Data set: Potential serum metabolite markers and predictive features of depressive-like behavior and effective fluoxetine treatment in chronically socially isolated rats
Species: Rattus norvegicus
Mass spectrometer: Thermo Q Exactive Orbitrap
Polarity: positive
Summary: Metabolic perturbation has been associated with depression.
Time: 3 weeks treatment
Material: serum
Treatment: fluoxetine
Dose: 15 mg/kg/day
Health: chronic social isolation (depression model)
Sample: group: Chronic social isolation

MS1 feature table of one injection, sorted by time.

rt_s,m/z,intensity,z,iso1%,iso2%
417,244.1175,7.8e4,-,-,-
421,876.5572,1.2e6,1,48,-
421,83.0576,1.1e6,-,-,-
421,740.5206,9.5e5,1,45,-
421,599.5020,5.7e5,1,45,-
421,766.5354,4.1e5,1,50,-
421,782.6020,3.6e5,1,49,-
421,764.5206,3.4e5,1,45,-
421,298.1138,2.9e5,-,-,-
421,859.5303,2.3e5,1,61,-
421,83.0517,2.0e5,-,-,-
421,754.5350,1.1e5,-,-,-
421,430.9724,1.0e5,-,-,-
421,613.5177,8.4e4,-,-,-
421,244.1901,6.4e4,-,-,-
424,742.5356,7.8e5,1,44,-
424,880.5884,7.1e5,1,44,17
424,302.1953,6.3e5,1,20,-
424,754.5697,4.5e5,1,47,26
424,242.0935,2.3e5,-,-,-
424,728.5567,1.8e5,1,39,-
424,625.5175,1.8e5,1,46,-
424,702.5405,1.5e5,-,-,-
424,863.5611,1.4e5,1,47,-
424,601.5170,1.4e5,1,45,-
424,810.6338,1.1e5,-,-,-
424,820.5819,6.3e4,-,-,-
428,852.5573,9.6e5,1,49,27
428,575.5020,5.3e5,1,39,-
428,885.5459,5.0e5,1,54,-
428,603.5335,3.8e5,1,43,13
428,796.5831,3.1e5,1,50,-
428,835.5310,2.8e5,1,38,-
428,758.6023,2.3e5,-,-,-
428,857.5147,2.3e5,-,-,-
428,792.5517,2.2e5,1,49,-
428,730.5716,1.8e5,1,45,-
428,794.5663,1.6e5,1,49,-
428,204.1226,1.6e5,-,-,-
428,283.1282,8.7e4,-,-,-
428,108.0572,7.4e4,-,-,-
428,461.1070,7.3e4,-,-,-
428,61.0411,6.9e4,-,-,-
428,83.0457,6.5e4,-,-,-
428,784.5456,6.0e4,-,-,-
428,780.5132,3.4e4,-,-,-
431,279.1694,1.4e6,1,16,-
431,74.0963,1.0e6,-,-,-
431,444.3674,4.1e5,-,-,-
431,442.3515,3.8e5,1,24,-
431,258.1693,2.8e5,-,-,-
431,134.0809,2.7e5,-,-,-
431,340.1017,2.5e5,-,-,-
431,275.1745,2.4e5,-,-,-
431,732.5861,1.5e5,-,-,-
431,192.1590,1.2e5,-,-,-
431,577.5175,9.8e4,-,-,-
431,248.1234,8.6e4,-,-,-
431,760.6163,7.8e4,-,-,-
431,597.4855,5.5e4,-,-,-
431,714.5030,5.3e4,-,-,-
431,338.3408,4.5e4,-,-,-
431,782.5295,4.1e4,-,-,-
431,226.0895,3.7e4,-,-,-
431,325.1746,3.6e4,-,-,-
434,84.0572,1.5e6,-,-,-
434,87.0914,3.5e5,-,-,-
434,416.3358,2.9e5,-,-,-
434,294.1685,2.5e5,-,-,-
434,198.1484,2.1e5,-,-,-
434,292.1568,1.8e5,-,-,-
434,330.2265,1.8e5,-,-,-
434,168.1378,1.4e5,-,-,-
434,414.3201,1.4e5,-,-,-
434,88.1117,1.2e5,-,-,-
434,465.2040,1.1e5,-,-,-
434,85.0276,1.0e5,-,-,-
434,85.0840,1.0e5,-,-,-
434,883.5290,8.4e4,1,59,-
434,237.1592,5.4e4,-,-,-
434,214.1433,5.1e4,-,-,-
434,60.0808,4.6e4,-,-,-
434,123.0803,3.2e4,-,-,-
437,99.0802,5.8e5,-,-,-
437,202.1432,4.4e5,-,-,-
437,318.1240,3.3e5,-,-,-
437,154.0606,2.6e5,-,-,-
437,386.2889,1.9e5,-,-,-
437,83.0401,1.4e5,-,-,-
437,192.0684,1.3e5,-,-,-
437,200.1641,1.2e5,-,-,-
437,247.1664,1.1e5,-,-,-
437,124.0754,1.1e5,-,-,-
437,294.0995,1.0e5,-,-,-
437,276.1949,8.0e4,-,-,-
437,131.1621,5.0e4,-,-,-
437,146.0808,4.4e4,-,-,-
437,145.1081,3.2e4,-,-,-
437,496.8041,2.7e4,-,-,-
441,266.1378,1.4e6,-,-,-
